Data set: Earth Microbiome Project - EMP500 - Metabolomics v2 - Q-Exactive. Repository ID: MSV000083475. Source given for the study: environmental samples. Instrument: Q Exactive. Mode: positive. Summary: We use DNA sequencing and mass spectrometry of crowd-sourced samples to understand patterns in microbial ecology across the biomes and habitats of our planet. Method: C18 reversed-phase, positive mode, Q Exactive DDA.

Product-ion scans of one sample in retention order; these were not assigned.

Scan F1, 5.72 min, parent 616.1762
53.0619 (5.76); 83.0589 (5.17); 98.9844 (7.27); 100.0818 (6.75); 109.0282 (7.84); 139.8722 (5.48); 299.2586 (17.20); 365.1605 (7.31); 383.0068 (7.34); 459.7569 (7.64); 498.1471 (11.51); 557.1620 (43.14); 616.1765 (100.00)

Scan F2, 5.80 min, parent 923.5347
57.0704 (3.28); 62.0604 (15.10); 69.0702 (1.66); 71.0859 (3.63); 81.0701 (1.41); 83.0860 (2.04); 85.1013 (1.95); 88.0394 (3.30); 95.0855 (3.34); 106.0499 (4.30); 109.1011 (2.08); 123.1170 (1.14); 125.1329 (1.02); 155.0103 (5.87); 216.0626 (1.10); 225.2215 (1.14); 243.2318 (1.04); 268.2636 (5.78); 299.2579 (100.00); 300.2603 (2.00); 379.2251 (4.51); 422.2667 (13.89); 423.1880 (2.53); 440.2769 (13.82)

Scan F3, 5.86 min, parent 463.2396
57.0702 (1.44); 69.0700 (1.44); 71.0858 (1.14); 79.0154 (1.65); 83.0856 (1.25); 95.0853 (1.94); 109.1008 (1.12); 115.0363 (3.19); 120.9661 (4.60); 145.9971 (1.25); 158.9814 (2.01); 176.9922 (72.51); 195.0028 (27.44); 228.2318 (1.38); 251.0290 (49.10); 299.2580 (1.39); 300.2617 (8.07); 309.2395 (2.85); 340.2537 (1.20); 365.3189 (1.19); 371.1961 (18.38); 389.2057 (5.65); 401.2050 (1.31); 402.2103 (5.76); 419.2170 (2.34); 420.2201 (27.12); 445.2303 (1.68); 463.2427 (100.00)

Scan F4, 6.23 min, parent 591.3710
76.0246 (2.85); 115.0363 (7.27); 185.0415 (3.64); 255.0793 (3.12); 277.0892 (72.66); 400.9508 (3.15); 406.7887 (2.83); 499.3200 (24.61); 510.9199 (3.08); 591.3711 (100.00)

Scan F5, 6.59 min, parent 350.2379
149.1072 (31.45); 150.1107 (16.53); 216.8453 (0.89); 308.2583 (3.19); 331.3106 (10.55); 332.3137 (88.48); 338.1998 (1.00); 350.2379 (100.00)

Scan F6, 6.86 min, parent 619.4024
50.9711 (3.75); 81.9311 (4.85); 137.8614 (6.23); 277.0891 (85.01); 357.3087 (5.47); 357.3570 (6.35); 527.3579 (25.32); 619.4018 (100.00)

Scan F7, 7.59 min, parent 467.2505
59.9570 (1.24); 62.9821 (31.13); 95.0855 (1.48); 124.9374 (25.49); 141.9403 (4.50); 155.0114 (1.34); 170.9792 (26.66); 211.0104 (6.05); 421.2086 (65.48); 467.2505 (100.00)

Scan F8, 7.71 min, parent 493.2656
62.9821 (47.71); 124.9372 (27.59); 141.9402 (7.28); 170.9790 (31.88); 211.0104 (6.67); 227.9567 (2.63); 242.1237 (2.44); 312.8807 (2.20); 447.2241 (70.36); 447.2838 (4.86); 493.2658 (100.00)

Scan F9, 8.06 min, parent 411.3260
57.0704 (14.58); 69.0701 (37.84); 81.0700 (16.56); 83.0855 (24.71); 95.0854 (27.00); 97.1011 (20.87); 109.1012 (25.05); 121.0647 (19.78); 123.1164 (21.77); 133.0645 (18.55); 147.1166 (11.79); 159.0808 (29.17); 173.0956 (18.07); 175.1117 (27.59); 187.1482 (16.65); 201.1272 (60.64); 215.1428 (61.47); 227.1428 (16.77); 233.1536 (51.66); 245.1541 (22.75); 287.2001 (55.27); 301.2152 (12.61); 313.2155 (38.53); 315.2314 (23.40); 327.2314 (39.26); 341.2466 (15.19); 393.3116 (14.40); 411.3216 (100.00)

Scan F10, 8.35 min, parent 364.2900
72.0808 (12.21); 323.2540 (26.93); 361.7081 (8.30); 364.2890 (100.00)

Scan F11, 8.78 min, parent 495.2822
62.9821 (40.58); 124.9376 (29.27); 141.9405 (6.16); 170.9792 (42.90); 211.0108 (8.02); 230.7638 (5.30); 406.1488 (5.27); 449.2404 (71.92); 495.2819 (100.00)

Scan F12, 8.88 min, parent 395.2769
57.0381 (3.78); 57.0703 (5.79); 69.0702 (7.20); 81.0701 (7.09); 83.0856 (8.92); 95.0855 (10.41); 97.1014 (6.14); 107.0852 (6.14); 109.1009 (8.69); 121.1008 (5.16); 135.1161 (6.68); 145.1008 (4.92); 149.1322 (6.95); 152.0660 (5.88); 155.0104 (9.94); 163.1472 (4.81); 176.1624 (4.45); 183.0414 (6.63); 201.1637 (5.61); 231.2119 (5.24); 266.1181 (5.26); 305.1930 (5.10); 395.2769 (100.00)

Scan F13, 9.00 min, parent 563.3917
62.9822 (7.78); 67.0157 (12.19); 107.0845 (7.05); 109.9973 (10.86); 138.0287 (55.66); 159.9267 (6.83); 331.0956 (7.64); 357.2398 (8.32); 447.3442 (19.38); 449.2396 (15.84); 495.2811 (26.37); 563.3932 (100.00)

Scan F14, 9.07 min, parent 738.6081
55.0547 (13.95); 73.0650 (100.00); 145.1221 (19.04); 213.8653 (2.04)

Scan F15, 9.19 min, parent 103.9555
58.0655 (4.18); 60.0812 (2.99); 62.9294 (100.00)

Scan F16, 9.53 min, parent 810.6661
53.1407 (3.43); 55.0546 (15.64); 56.5896 (3.90); 59.2307 (3.74); 62.5880 (3.34); 73.0651 (100.00); 81.5427 (3.45); 83.4718 (4.12); 132.5690 (4.56); 145.1224 (18.20); 182.5830 (4.95)

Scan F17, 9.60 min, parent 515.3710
58.9842 (3.50); 60.0320 (3.07); 151.0366 (100.00); 167.0703 (12.09); 191.2226 (4.13); 235.2318 (3.98); 249.0736 (38.92); 462.6928 (3.78); 469.3726 (3.86); 515.3689 (5.29)

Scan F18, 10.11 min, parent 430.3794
56.0151 (2.76); 90.9766 (27.32); 151.1322 (4.89); 158.9641 (24.11); 163.9927 (3.02); 164.0833 (32.52); 165.0908 (100.00); 205.1223 (10.40); 226.9505 (19.58); 283.2325 (3.62); 430.3799 (62.40)

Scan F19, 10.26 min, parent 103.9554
52.1080 (3.46); 57.8612 (3.24); 62.1590 (3.54); 62.9294 (100.00); 87.5892 (3.79)

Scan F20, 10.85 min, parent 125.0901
66.4773 (5.31); 70.7812 (5.69); 81.4374 (6.77); 90.1297 (5.35); 91.2331 (5.47); 91.5588 (5.69); 92.7836 (6.46); 94.4754 (5.29); 94.5188 (5.16); 110.3199 (5.77); 125.0902 (100.00)

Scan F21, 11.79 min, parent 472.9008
64.9777 (100.00); 90.9762 (4.77); 91.9682 (2.85); 117.9408 (2.94); 192.0125 (3.00); 200.9519 (82.71)

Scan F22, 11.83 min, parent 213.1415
79.9541 (2.60); 129.0479 (23.83); 131.0274 (4.38); 141.9476 (3.01); 145.0426 (30.16); 147.0218 (3.18); 179.1001 (4.69); 195.1311 (21.69); 197.1107 (7.02); 213.1416 (100.00)

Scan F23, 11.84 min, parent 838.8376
52.0440 (2.92); 90.9765 (38.72); 158.9640 (45.95); 169.9302 (3.59); 213.0883 (3.89); 226.9513 (100.00); 294.9401 (5.15); 312.9553 (4.00); 340.1417 (4.12); 362.9242 (20.53); 430.9142 (10.30)

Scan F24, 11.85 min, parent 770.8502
90.9766 (35.91); 153.1859 (4.99); 158.9641 (57.76); 226.9516 (100.00); 231.0487 (5.51); 324.9629 (5.32); 362.9246 (15.59); 430.9135 (6.67); 523.7366 (7.30)

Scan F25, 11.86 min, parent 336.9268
62.0260 (1.17); 64.9777 (100.00); 85.0587 (1.42); 90.9764 (1.99); 91.8704 (1.72); 124.1189 (1.51); 149.0338 (1.44); 153.1194 (1.61); 172.0867 (1.61); 178.8453 (1.68); 200.9517 (11.83); 254.1413 (1.69); 308.8979 (1.42)

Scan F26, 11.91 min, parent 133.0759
51.9405 (1.98); 53.9238 (1.07); 59.9304 (1.26); 62.9294 (3.08); 63.9277 (3.03); 64.9275 (14.92); 65.0265 (1.16); 73.0286 (3.29); 74.0320 (2.84); 79.9967 (3.14); 89.0019 (100.00); 90.0006 (18.44); 92.9039 (2.64); 98.0072 (55.18); 99.0059 (9.22); 101.0107 (5.82); 117.9595 (18.84); 118.9671 (4.16); 119.9571 (1.98); 123.9643 (12.22); 133.0759 (40.48)

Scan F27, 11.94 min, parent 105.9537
60.9868 (7.50); 63.9276 (1.39); 64.9275 (96.83); 78.9971 (16.37); 82.9377 (1.04); 88.0757 (1.04); 97.0075 (100.00); 99.0032 (10.11); 100.9987 (1.54)

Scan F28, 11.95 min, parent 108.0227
51.9404 (2.01); 66.9484 (1.90); 67.9352 (27.08); 68.9430 (3.24); 70.9420 (1.36); 73.9990 (1.13); 76.0013 (3.51); 81.0448 (1.03); 85.0069 (100.00); 85.9453 (1.05); 86.0063 (11.71); 94.0121 (11.43); 95.0114 (1.02)

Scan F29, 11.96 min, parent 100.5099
56.9427 (1.10); 57.9352 (31.45); 58.9431 (12.79); 59.0608 (7.25); 59.9306 (100.00); 72.9373 (25.37); 74.9355 (1.72); 75.9455 (13.02); 77.9410 (1.19); 79.9967 (1.25); 84.9457 (1.23); 88.0043 (1.72); 89.0019 (36.99); 90.9476 (10.57); 93.9559 (9.63); 98.0071 (17.96); 98.9612 (2.70)

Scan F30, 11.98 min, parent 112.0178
59.9306 (1.57); 70.9420 (100.00); 71.9405 (6.79); 79.9966 (1.93); 88.0042 (9.10); 88.9524 (48.17); 89.0019 (81.25); 89.9508 (1.06); 97.0095 (4.26); 98.0072 (42.33); 106.9629 (10.11); 107.0124 (2.08)

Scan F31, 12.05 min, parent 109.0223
67.9352 (50.68); 68.9353 (1.14); 68.9430 (3.63); 70.9420 (2.30); 72.9374 (7.97); 74.9978 (2.06); 77.0012 (8.20); 77.9989 (12.68); 85.9456 (2.78); 86.0064 (73.63); 87.0040 (100.00); 88.9523 (1.82); 90.9476 (5.71); 95.0116 (6.38); 96.0092 (9.63); 103.9557 (1.23); 106.9629 (1.07)

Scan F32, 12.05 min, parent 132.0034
60.0811 (1.07); 62.9294 (13.16); 72.9373 (100.00); 73.0286 (3.03); 80.9927 (1.44); 88.0042 (33.54); 89.0019 (14.42); 90.9032 (17.87); 90.9476 (51.51); 97.0094 (19.64); 98.0072 (8.16); 99.0032 (19.60); 103.9555 (1.12); 104.0085 (1.62); 106.0148 (1.37); 108.9139 (1.80); 108.9582 (12.23); 113.9636 (59.08); 115.9639 (6.52); 116.9721 (1.69); 117.9595 (2.46); 121.9660 (11.14); 122.0191 (38.57); 132.0032 (1.13)

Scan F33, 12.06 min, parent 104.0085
58.0655 (1.45); 60.9580 (1.10); 60.9868 (7.39); 62.9294 (42.50); 78.9971 (16.47); 97.0076 (100.00); 99.0032 (7.45)

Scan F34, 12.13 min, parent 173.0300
90.9031 (9.31); 97.0076 (2.29); 99.0030 (11.58); 113.9634 (2.64); 122.0191 (70.95); 131.9296 (10.38); 131.9745 (9.84); 132.0033 (15.92); 149.9402 (28.93); 150.0140 (100.00); 167.9510 (1.91); 173.0294 (1.76)

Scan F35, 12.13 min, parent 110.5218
67.9352 (1.17); 68.9352 (2.41); 68.9429 (1.92); 72.9373 (3.95); 77.9988 (13.99); 87.0040 (100.00); 88.0041 (7.62); 90.9476 (3.16); 96.0092 (8.07); 97.0094 (3.83); 108.9582 (1.76)

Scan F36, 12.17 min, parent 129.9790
70.9420 (6.56); 77.9989 (9.46); 86.0064 (5.98); 87.0040 (100.00); 88.9525 (12.13); 96.0092 (11.24); 97.0075 (10.66); 106.9631 (2.87); 111.9682 (5.15); 113.9636 (24.79); 120.0234 (2.98); 125.9609 (1.12); 129.9789 (2.68)

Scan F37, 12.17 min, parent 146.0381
53.0037 (2.84); 55.9349 (3.53); 62.9293 (7.59); 64.9276 (10.19); 78.0855 (2.78); 86.9554 (3.61); 90.9478 (3.88); 97.0077 (17.98); 105.9532 (5.78); 113.9632 (3.67); 118.9673 (13.04); 119.9747 (6.19); 121.9661 (25.34); 122.0191 (100.00); 122.9622 (5.17); 122.9693 (16.42); 123.0229 (77.39); 123.9642 (65.33); 124.0149 (32.40); 142.0247 (6.15)

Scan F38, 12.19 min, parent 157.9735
55.9350 (3.42); 78.9971 (7.89); 97.0075 (36.57); 102.0915 (3.37); 106.9918 (47.44); 111.9682 (6.07); 115.9638 (6.33); 116.9613 (5.57); 117.9223 (2.47); 117.9598 (2.98); 125.0024 (100.00); 129.9785 (5.10); 134.9718 (5.62)
